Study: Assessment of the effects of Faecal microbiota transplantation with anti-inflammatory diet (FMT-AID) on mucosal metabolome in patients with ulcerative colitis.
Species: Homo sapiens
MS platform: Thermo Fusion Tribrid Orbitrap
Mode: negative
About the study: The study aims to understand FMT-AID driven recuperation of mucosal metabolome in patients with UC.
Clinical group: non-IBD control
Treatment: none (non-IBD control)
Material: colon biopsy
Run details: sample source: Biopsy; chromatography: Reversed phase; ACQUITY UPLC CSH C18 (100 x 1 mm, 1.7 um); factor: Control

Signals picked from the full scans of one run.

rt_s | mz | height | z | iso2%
708 | 369.174 | 1.3e4 | - | -
708 | 103.004 | 1.1e4 | - | -
708 | 174.960 | 1.1e4 | - | -
708 | 462.184 | 1.1e4 | - | -
708 | 289.148 | 1.0e4 | - | -
710 | 571.289 | 8.3e4 | - | -
710 | 429.195 | 5.3e4 | - | -
710 | 148.919 | 4.2e4 | - | -
710 | 595.289 | 2.9e4 | - | -
710 | 391.262 | 2.6e4 | - | -
710 | 548.298 | 2.6e4 | - | -
710 | 393.241 | 1.9e4 | - | -
710 | 598.274 | 1.8e4 | - | -
710 | 353.180 | 1.5e4 | - | -
710 | 325.148 | 1.1e4 | - | -
710 | 556.332 | 1.1e4 | - | -
711 | 619.289 | 8.0e4 | 1 | -
711 | 471.242 | 5.9e4 | 1 | -
711 | 102.933 | 3.5e4 | - | -
711 | 365.141 | 3.0e4 | - | -
711 | 355.195 | 2.4e4 | - | -
711 | 100.935 | 1.9e4 | - | -
711 | 441.127 | 1.6e4 | - | -
711 | 207.012 | 1.5e4 | - | -
711 | 621.306 | 1.4e4 | - | -
711 | 311.180 | 1.4e4 | - | -
711 | 455.143 | 1.3e4 | - | -
711 | 660.245 | 1.2e4 | - | -
711 | 620.355 | 1.0e4 | - | -
711 | 301.112 | 1.0e4 | - | -
711 | 182.046 | 9.2e3 | - | -
713 | 194.924 | 8.3e4 | - | -
713 | 393.172 | 4.6e4 | 1 | -
713 | 407.188 | 3.0e4 | - | -
713 | 115.923 | 2.3e4 | - | -
713 | 172.958 | 1.9e4 | - | -
713 | 302.634 | 1.8e4 | - | -
713 | 100.922 | 1.6e4 | - | -
713 | 333.136 | 1.6e4 | - | -
713 | 130.928 | 1.6e4 | - | -
713 | 115.907 | 1.6e4 | - | -
713 | 104.929 | 1.4e4 | - | -
713 | 580.257 | 1.2e4 | - | -
713 | 174.930 | 1.1e4 | - | -
713 | 542.338 | 9.9e3 | - | -
713 | 314.055 | 9.2e3 | - | -
715 | 379.156 | 5.8e4 | 1 | -
715 | 322.887 | 5.2e4 | - | -
715 | 518.287 | 3.6e4 | 1 | -
715 | 226.966 | 2.4e4 | - | -
715 | 132.948 | 2.3e4 | - | -
715 | 148.939 | 2.1e4 | - | -
715 | 160.977 | 2.1e4 | - | -
715 | 100.926 | 2.0e4 | - | -
715 | 419.240 | 1.9e4 | - | -
715 | 155.002 | 1.6e4 | - | -
715 | 100.923 | 1.5e4 | - | -
715 | 218.963 | 1.4e4 | - | -
715 | 245.049 | 1.4e4 | - | -
715 | 309.102 | 9.9e3 | - | -
717 | 133.923 | 5.4e4 | - | -
717 | 564.331 | 4.5e4 | 1 | -
717 | 194.906 | 2.9e4 | - | -
717 | 324.882 | 1.8e4 | - | -
717 | 330.899 | 1.5e4 | - | -
717 | 68.996 | 1.4e4 | - | -
717 | 159.947 | 1.2e4 | - | -
717 | 434.872 | 1.1e4 | - | -
717 | 485.229 | 1.0e4 | - | -
717 | 308.907 | 7.9e3 | - | -
719 | 154.933 | 7.6e4 | - | -
719 | 102.932 | 7.4e4 | - | -
719 | 200.920 | 5.6e4 | - | -
719 | 188.894 | 4.9e4 | - | -
719 | 110.943 | 3.4e4 | - | -
719 | 144.904 | 3.1e4 | - | -
719 | 268.907 | 3.0e4 | - | -
719 | 328.881 | 2.8e4 | - | -
719 | 390.874 | 2.7e4 | - | -
719 | 146.901 | 2.6e4 | - | -
719 | 158.928 | 2.6e4 | - | -
719 | 514.285 | 2.4e4 | - | -
719 | 262.912 | 2.0e4 | - | -
719 | 182.861 | 2.0e4 | - | -
719 | 184.858 | 1.9e4 | - | -
719 | 500.278 | 1.8e4 | - | -
719 | 330.878 | 1.8e4 | - | -
719 | 136.894 | 1.7e4 | - | -
719 | 172.991 | 1.6e4 | - | -
719 | 502.859 | 1.5e4 | - | -
719 | 197.009 | 1.4e4 | - | -
719 | 544.267 | 1.3e4 | - | -
719 | 196.922 | 1.2e4 | - | -
719 | 208.922 | 1.1e4 | - | -
719 | 278.875 | 9.0e3 | - | -
720 | 178.865 | 7.5e4 | - | -
720 | 136.872 | 6.5e4 | - | -
720 | 134.875 | 6.2e4 | - | -
720 | 266.910 | 5.7e4 | - | -
720 | 260.916 | 5.4e4 | - | -
720 | 190.891 | 4.7e4 | - | -
720 | 156.930 | 4.5e4 | - | -
720 | 202.918 | 3.7e4 | - | -
720 | 182.859 | 3.2e4 | - | -
720 | 131.947 | 3.2e4 | - | -
720 | 130.929 | 2.7e4 | - | -
720 | 138.869 | 2.5e4 | - | -
720 | 258.878 | 2.5e4 | - | -
720 | 256.881 | 2.3e4 | - | -
720 | 138.871 | 2.2e4 | - | -
720 | 334.898 | 2.2e4 | - | -
720 | 270.906 | 2.0e4 | - | -
720 | 130.947 | 2.0e4 | - | -
720 | 458.862 | 1.9e4 | - | -
720 | 112.940 | 1.8e4 | - | -
720 | 100.945 | 1.8e4 | - | -
720 | 402.885 | 1.7e4 | - | -
720 | 130.961 | 1.7e4 | - | -
720 | 140.868 | 1.6e4 | - | -
720 | 336.895 | 1.6e4 | - | -
720 | 192.890 | 1.4e4 | - | -
720 | 114.939 | 1.1e4 | - | -
720 | 332.877 | 1.1e4 | - | -
720 | 266.607 | 8.3e3 | - | -
722 | 132.942 | 8.4e4 | - | -
722 | 117.919 | 7.5e4 | - | -
722 | 260.902 | 3.7e4 | - | -
722 | 166.994 | 3.1e4 | - | -
722 | 174.829 | 2.9e4 | - | -
722 | 367.159 | 2.1e4 | - | -
722 | 174.827 | 1.5e4 | - | -
722 | 288.937 | 1.2e4 | - | -
722 | 83.931 | 1.2e4 | - | -
722 | 176.826 | 9.9e3 | - | -
722 | 124.894 | 9.2e3 | - | -
722 | 288.620 | 8.8e3 | - | -
724 | 287.612 | 3.2e4 | - | -
724 | 328.890 | 2.3e4 | - | -
724 | 204.957 | 2.1e4 | - | -
724 | 102.938 | 1.7e4 | - | -
724 | 182.900 | 1.4e4 | - | -
724 | 218.972 | 1.4e4 | - | -
724 | 156.996 | 1.3e4 | - | -
724 | 437.055 | 1.2e4 | - | -
724 | 570.847 | 1.2e4 | - | -
726 | 372.902 | 8.4e4 | - | -
726 | 440.889 | 6.1e4 | - | -
726 | 244.972 | 5.8e4 | - | -
726 | 508.877 | 3.8e4 | - | -
726 | 328.904 | 3.6e4 | - | -
726 | 145.923 | 3.3e4 | - | -
726 | 238.078 | 3.3e4 | - | -
726 | 224.062 | 2.7e4 | - | -
726 | 240.075 | 1.6e4 | - | -
726 | 134.922 | 1.6e4 | - | -
726 | 316.135 | 1.6e4 | - | -
726 | 216.977 | 1.4e4 | - | -
726 | 266.919 | 1.3e4 | - | -
726 | 246.937 | 1.2e4 | - | -
726 | 414.890 | 1.2e4 | - | -
726 | 299.919 | 9.4e3 | - | -
726 | 181.977 | 8.6e3 | - | -
728 | 246.075 | 6.6e4 | 2 | -
728 | 154.974 | 5.2e4 | - | -
728 | 198.932 | 4.7e4 | - | -
728 | 266.036 | 4.2e4 | - | -
728 | 315.127 | 4.1e4 | 2 | -
728 | 270.971 | 3.1e4 | - | -
728 | 100.935 | 2.6e4 | - | -
728 | 294.954 | 2.2e4 | - | -
728 | 323.125 | 1.6e4 | - | -
728 | 452.923 | 1.5e4 | - | -
728 | 254.073 | 1.4e4 | - | -
728 | 251.031 | 1.3e4 | - | -
728 | 311.935 | 1.2e4 | - | -
728 | 257.919 | 1.2e4 | - | -
728 | 582.881 | 1.2e4 | - | -
728 | 392.870 | 1.1e4 | - | -
728 | 526.849 | 1.0e4 | - | -
729 | 231.052 | 5.6e4 | 2 | -
729 | 267.044 | 4.8e4 | 2 | -
729 | 233.057 | 2.9e4 | - | -
729 | 242.976 | 2.5e4 | - | -
729 | 266.018 | 2.1e4 | - | -
729 | 396.891 | 2.0e4 | - | -
729 | 280.938 | 1.9e4 | - | -
729 | 245.565 | 1.8e4 | - | -
729 | 115.923 | 1.6e4 | - | -
729 | 294.885 | 1.6e4 | - | -
729 | 100.935 | 1.5e4 | - | -
729 | 262.070 | 1.4e4 | - | -
729 | 266.053 | 1.4e4 | - | -
729 | 248.073 | 1.2e4 | - | -
729 | 334.907 | 1.2e4 | - | -
729 | 250.888 | 9.3e3 | - | -
729 | 164.998 | 8.8e3 | - | -
729 | 178.963 | 8.6e3 | - | -
729 | 184.950 | 8.5e3 | - | -
729 | 253.065 | 8.0e3 | - | -
731 | 192.993 | 5.0e4 | - | -
731 | 202.961 | 1.6e4 | - | -
731 | 233.067 | 1.4e4 | - | -
731 | 174.982 | 1.0e4 | - | -
731 | 115.924 | 1.0e4 | - | -
731 | 247.065 | 9.8e3 | - | -
731 | 566.835 | 7.2e3 | - | -
733 | 90.994 | 3.3e4 | - | -
733 | 514.894 | 2.9e4 | - | -
733 | 284.878 | 2.0e4 | - | -
733 | 576.864 | 1.9e4 | - | -
733 | 320.953 | 1.4e4 | - | -
735 | 152.978 | 8.4e4 | - | -
735 | 166.924 | 5.7e4 | - | -
735 | 446.906 | 5.0e4 | - | -
735 | 185.038 | 3.3e4 | - | -
735 | 203.499 | 1.9e4 | - | -
735 | 364.125 | 1.8e4 | - | -
735 | 302.899 | 1.5e4 | - | -
735 | 240.929 | 1.4e4 | - | -
735 | 374.907 | 1.3e4 | - | -
735 | 327.921 | 1.2e4 | - | -
735 | 370.887 | 1.1e4 | - | -
735 | 266.538 | 1.1e4 | - | -
735 | 362.873 | 1.0e4 | - | -
735 | 216.922 | 1.0e4 | - | -
735 | 396.877 | 9.8e3 | - | -
735 | 504.865 | 9.5e3 | - | -
735 | 298.943 | 7.8e3 | - | -
736 | 215.922 | 8.9e4 | - | -
736 | 232.915 | 6.4e4 | - | -
736 | 300.902 | 4.1e4 | - | -
736 | 91.013 | 3.9e4 | - | -
736 | 238.932 | 3.5e4 | - | -
736 | 368.890 | 3.0e4 | - | -
736 | 306.919 | 2.7e4 | - | -
736 | 207.968 | 2.0e4 | - | -
736 | 436.877 | 1.9e4 | - | -
736 | 258.021 | 1.8e4 | - | -
736 | 282.029 | 9.6e3 | - | -
736 | 644.852 | 8.9e3 | - | -
736 | 308.916 | 7.5e3 | - | -
736 | 197.963 | 6.5e3 | - | -
738 | 228.960 | 3.2e4 | - | -
738 | 234.912 | 2.2e4 | - | -
738 | 150.983 | 2.0e4 | - | -
738 | 253.919 | 1.5e4 | - | -
738 | 336.856 | 8.5e3 | - | -
738 | 235.858 | 7.8e3 | - | -
740 | 136.964 | 2.1e4 | - | -
740 | 116.914 | 1.2e4 | - | -
740 | 130.947 | 1.1e4 | - | -
740 | 498.848 | 1.0e4 | - | -
740 | 339.878 | 1.0e4 | - | -
740 | 314.874 | 9.5e3 | - | -
740 | 176.884 | 7.5e3 | - | -
740 | 162.934 | 6.8e3 | - | -
742 | 119.947 | 6.8e4 | - | -
742 | 256.955 | 5.0e4 | - | -
742 | 185.911 | 2.3e4 | - | -
742 | 306.938 | 1.8e4 | - | -
742 | 188.903 | 1.5e4 | - | -
742 | 299.924 | 1.0e4 | - | -
742 | 211.098 | 8.9e3 | - | -
742 | 296.890 | 7.5e3 | - | -
742 | 357.922 | 7.1e3 | - | -
742 | 232.932 | 5.8e3 | - | -
744 | 121.944 | 2.3e4 | - | -
744 | 279.867 | 1.4e4 | - | -
744 | 233.861 | 1.3e4 | - | -
744 | 195.953 | 1.2e4 | - | -
744 | 438.567 | 1.0e4 | - | -
744 | 94.981 | 9.4e3 | - | -
744 | 116.943 | 8.5e3 | - | -
745 | 174.960 | 1.3e4 | - | -
745 | 442.894 | 9.3e3 | - | -
747 | 92.928 | 2.5e4 | - | -
747 | 351.905 | 1.4e4 | - | -
747 | 154.898 | 1.2e4 | - | -
747 | 329.849 | 1.0e4 | - | -
747 | 331.846 | 9.7e3 | - | -
747 | 349.907 | 9.5e3 | - | -
747 | 271.835 | 8.9e3 | - | -
747 | 289.895 | 8.3e3 | - | -
747 | 240.081 | 8.2e3 | - | -
747 | 130.957 | 6.7e3 | - | -
747 | 267.072 | 6.2e3 | - | -
749 | 322.114 | 2.3e4 | - | -
749 | 257.007 | 1.4e4 | - | -
749 | 346.056 | 1.3e4 | - | -
749 | 171.043 | 9.5e3 | - | -
749 | 177.903 | 7.7e3 | - | -
749 | 136.932 | 7.3e3 | - | -
749 | 112.972 | 6.4e3 | - | -
751 | 104.954 | 5.9e4 | - | -
751 | 91.013 | 3.5e4 | - | -
751 | 138.980 | 2.6e4 | - | -
751 | 226.996 | 1.4e4 | - | -
751 | 281.864 | 1.2e4 | - | -
751 | 290.874 | 9.4e3 | - | -
751 | 229.012 | 9.0e3 | - | -
751 | 784.150 | 6.9e3 | - | -
751 | 164.072 | 6.8e3 | - | -
752 | 136.863 | 1.7e4 | - | -
752 | 171.831 | 8.6e3 | - | -
752 | 164.896 | 6.1e3 | - | -
752 | 339.917 | 5.6e3 | - | -
754 | 136.892 | 4.0e4 | - | -
754 | 91.013 | 3.6e4 | - | -
754 | 315.833 | 3.0e4 | - | -
754 | 201.889 | 2.6e4 | - | -
754 | 193.952 | 2.3e4 | - | -
754 | 94.925 | 1.7e4 | - | -
754 | 116.942 | 1.3e4 | - | -
754 | 131.951 | 9.7e3 | - | -
754 | 126.881 | 7.9e3 | - | -
756 | 177.957 | 3.0e4 | - | -
756 | 289.934 | 1.9e4 | - | -
756 | 323.029 | 1.2e4 | - | -
756 | 261.939 | 8.9e3 | - | -
756 | 236.858 | 8.0e3 | - | -
756 | 143.935 | 7.7e3 | - | -
756 | 176.884 | 7.2e3 | - | -
756 | 155.071 | 5.7e3 | - | -
758 | 132.868 | 7.8e4 | - | -
758 | 219.845 | 6.2e4 | - | -
758 | 211.918 | 5.7e4 | - | -
758 | 119.907 | 2.9e4 | - | -
758 | 547.958 | 2.8e4 | - | -
758 | 162.839 | 2.6e4 | - | -
758 | 174.887 | 2.4e4 | - | -
758 | 317.831 | 2.3e4 | - | -
758 | 203.886 | 1.8e4 | - | -
758 | 135.895 | 1.6e4 | - | -
758 | 155.866 | 1.1e4 | - | -
758 | 213.880 | 8.7e3 | - | -
758 | 110.985 | 8.0e3 | - | -
760 | 255.822 | 5.2e4 | - | -
760 | 134.865 | 5.1e4 | - | -
760 | 267.848 | 4.5e4 | - | -
760 | 90.994 | 3.6e4 | - | -
760 | 136.863 | 2.0e4 | - | -
760 | 213.915 | 1.8e4 | - | -
760 | 271.929 | 1.8e4 | - | -
760 | 165.894 | 1.5e4 | - | -
760 | 127.870 | 9.3e3 | - | -
760 | 157.863 | 9.2e3 | - | -
760 | 223.840 | 8.0e3 | - | -
760 | 269.838 | 7.5e3 | - | -
760 | 316.532 | 7.4e3 | - | -
760 | 203.087 | 6.6e3 | - | -
760 | 309.857 | 6.3e3 | - | -
761 | 167.837 | 4.1e4 | - | -
761 | 169.833 | 3.1e4 | - | -
761 | 219.952 | 2.6e4 | - | -
761 | 172.868 | 1.0e4 | - | -
761 | 237.062 | 8.2e3 | - | -
761 | 338.875 | 6.9e3 | - | -
761 | 139.040 | 6.2e3 | - | -
761 | 168.030 | 6.1e3 | - | -
763 | 217.866 | 3.9e4 | - | -
763 | 259.816 | 1.7e4 | - | -
763 | 125.873 | 1.7e4 | - | -
763 | 209.834 | 1.5e4 | - | -
763 | 171.832 | 1.5e4 | - | -
763 | 174.960 | 1.0e4 | - | -
763 | 222.947 | 9.0e3 | - | -
763 | 281.854 | 7.5e3 | - | -
763 | 164.897 | 6.0e3 | - | -
765 | 265.851 | 6.4e4 | - | -
765 | 257.819 | 5.9e4 | - | -
765 | 163.897 | 4.7e4 | - | -
765 | 205.840 | 4.2e4 | - | -
765 | 207.837 | 3.8e4 | - | -
765 | 134.866 | 2.8e4 | - | -
765 | 170.871 | 1.5e4 | - | -
765 | 187.874 | 1.2e4 | - | -
765 | 269.845 | 1.0e4 | - | -
765 | 314.024 | 8.2e3 | - | -
765 | 324.529 | 6.6e3 | - | -
765 | 375.844 | 6.4e3 | - | -
767 | 215.869 | 5.5e4 | - | -
767 | 91.004 | 4.8e4 | - | -
767 | 221.843 | 3.7e4 | - | -
767 | 325.537 | 1.4e4 | - | -
767 | 89.034 | 1.2e4 | - | -
767 | 121.904 | 9.9e3 | - | -
767 | 248.078 | 8.2e3 | - | -
767 | 393.850 | 7.6e3 | - | -
767 | 136.910 | 6.9e3 | - | -
767 | 223.849 | 6.4e3 | - | -
768 | 153.868 | 1.4e4 | - | -
768 | 146.983 | 1.1e4 | - | -
768 | 136.932 | 7.4e3 | - | -
770 | 91.013 | 3.4e4 | - | -
770 | 185.875 | 1.1e4 | - | -
774 | 160.842 | 2.6e4 | - | -
774 | 197.808 | 9.9e3 | - | -
774 | 189.871 | 8.5e3 | - | -
776 | 146.923 | 3.0e4 | - | -
776 | 188.933 | 8.4e3 | - | -
